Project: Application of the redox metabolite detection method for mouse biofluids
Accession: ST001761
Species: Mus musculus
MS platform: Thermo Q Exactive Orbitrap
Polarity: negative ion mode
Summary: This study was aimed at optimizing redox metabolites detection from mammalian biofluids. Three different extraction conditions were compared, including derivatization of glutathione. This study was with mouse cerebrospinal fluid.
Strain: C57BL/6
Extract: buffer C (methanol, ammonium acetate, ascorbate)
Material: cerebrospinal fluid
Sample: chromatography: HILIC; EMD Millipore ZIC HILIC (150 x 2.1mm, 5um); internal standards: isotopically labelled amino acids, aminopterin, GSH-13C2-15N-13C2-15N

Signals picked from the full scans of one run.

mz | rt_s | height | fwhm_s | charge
293.997 | 406 | 6.0e4 | 24 | -
292.067 | 406 | 5.4e4 | 17 | -
161.046 | 406 | 3.7e4 | 48 | -
159.066 | 406 | 2.8e4 | 29 | -
169.098 | 406 | 2.5e4 | 23 | -
383.073 | 406 | 2.5e4 | 6 | -
133.066 | 406 | 2.3e4 | 17 | -
174.041 | 406 | 2.3e4 | 32 | -
620.043 | 406 | 2.2e4 | 9 | -
223.077 | 406 | 2.1e4 | 8 | -
460.330 | 406 | 2.0e4 | 11 | -
295.995 | 406 | 2.0e4 | 5 | -
132.030 | 406 | 1.9e4 | 8 | -
275.022 | 407 | 3.2e4 | 10 | -
627.025 | 407 | 2.0e4 | 12 | -
95.980 | 408 | 1.7e5 | 56 | -
191.029 | 408 | 1.1e5 | 20 | -
191.008 | 408 | 5.2e4 | 14 | -
127.004 | 408 | 5.2e4 | 21 | -
170.028 | 408 | 4.2e4 | 84 | -
134.047 | 408 | 3.6e4 | 12 | -
448.993 | 408 | 2.8e4 | 14 | -
429.079 | 408 | 2.7e4 | 18 | -
833.050 | 408 | 2.6e4 | 6 | -
96.009 | 408 | 2.3e4 | 15 | -
406.993 | 408 | 2.2e4 | 9 | -
171.030 | 408 | 2.2e4 | 9 | -
223.134 | 408 | 2.1e4 | 6 | -
167.038 | 408 | 2.1e4 | 12 | -
182.964 | 408 | 2.0e4 | 14 | -
186.115 | 408 | 1.9e4 | 12 | -
619.040 | 409 | 9.6e4 | 11 | -
252.994 | 409 | 5.7e4 | 23 | -
343.029 | 409 | 1.4e5 | 18 | 1
96.977 | 409 | 1.2e5 | 18 | -
129.014 | 409 | 8.0e4 | 11 | -
427.011 | 409 | 7.1e4 | 12 | -
425.003 | 409 | 5.4e4 | 9 | -
151.001 | 409 | 4.1e4 | 20 | -
93.019 | 409 | 3.6e4 | 9 | -
365.010 | 409 | 3.6e4 | 6 | -
509.002 | 409 | 3.4e4 | 12 | -
251.017 | 409 | 3.4e4 | 11 | -
173.082 | 409 | 3.3e4 | 63 | -
130.999 | 409 | 3.1e4 | 32 | -
421.003 | 409 | 3.0e4 | 15 | -
502.980 | 409 | 2.7e4 | 11 | -
163.113 | 409 | 2.6e4 | 57 | -
125.061 | 409 | 2.5e4 | 14 | -
159.030 | 409 | 2.2e4 | 12 | -
166.051 | 409 | 2.1e4 | 18 | -
423.040 | 410 | 3.1e4 | 29 | -
131.024 | 411 | 9.7e4 | 20 | -
281.028 | 411 | 6.7e4 | 19 | -
191.032 | 411 | 3.9e4 | 15 | -
224.083 | 411 | 3.8e4 | 6 | -
178.096 | 411 | 3.5e4 | 27 | -
96.970 | 411 | 2.5e4 | 26 | -
275.002 | 411 | 2.5e4 | 8 | -
93.035 | 412 | 1.7e5 | 149 | -
129.015 | 412 | 6.3e4 | 12 | -
217.016 | 412 | 5.8e4 | 20 | -
169.087 | 412 | 4.0e4 | 18 | -
169.062 | 412 | 2.6e4 | 27 | -
129.026 | 412 | 2.6e4 | 9 | -
116.983 | 412 | 2.1e4 | 14 | -
404.045 | 412 | 2.0e4 | 33 | -
313.104 | 414 | 7.1e4 | 43 | 1
185.007 | 414 | 3.1e4 | 15 | -
139.051 | 414 | 2.6e4 | 24 | -
280.207 | 414 | 2.5e4 | 5 | -
156.030 | 414 | 2.4e4 | 14 | -
83.025 | 414 | 2.4e4 | 17 | -
302.052 | 414 | 2.2e4 | 3 | -
269.212 | 414 | 2.1e4 | 5 | -
244.985 | 414 | 1.9e4 | 7 | -
301.068 | 415 | 2.7e4 | 14 | -
151.026 | 415 | 8.6e4 | 17 | -
227.072 | 415 | 4.9e4 | 35 | -
149.061 | 415 | 2.8e4 | 11 | -
157.051 | 415 | 2.8e4 | 38 | -
91.040 | 415 | 2.7e4 | 54 | -
187.061 | 415 | 2.2e4 | 17 | -
304.068 | 417 | 8.5e4 | 18 | -
394.965 | 417 | 7.2e4 | 5 | -
432.098 | 417 | 4.3e4 | 22 | -
283.094 | 417 | 2.7e4 | 14 | -
113.996 | 417 | 2.2e4 | 15 | -
385.089 | 418 | 1.1e5 | 44 | 1
104.035 | 418 | 4.0e4 | 14 | -
113.061 | 418 | 3.9e4 | 100 | -
229.083 | 418 | 3.4e4 | 14 | -
221.182 | 418 | 2.9e4 | 6 | -
199.134 | 418 | 2.6e4 | 42 | -
151.076 | 418 | 2.0e4 | 23 | -
129.092 | 420 | 1.7e5 | 118 | -
318.966 | 420 | 2.7e4 | 23 | -
173.057 | 420 | 2.5e4 | 11 | -
96.009 | 420 | 2.3e4 | 11 | -
142.051 | 420 | 2.3e4 | 17 | -
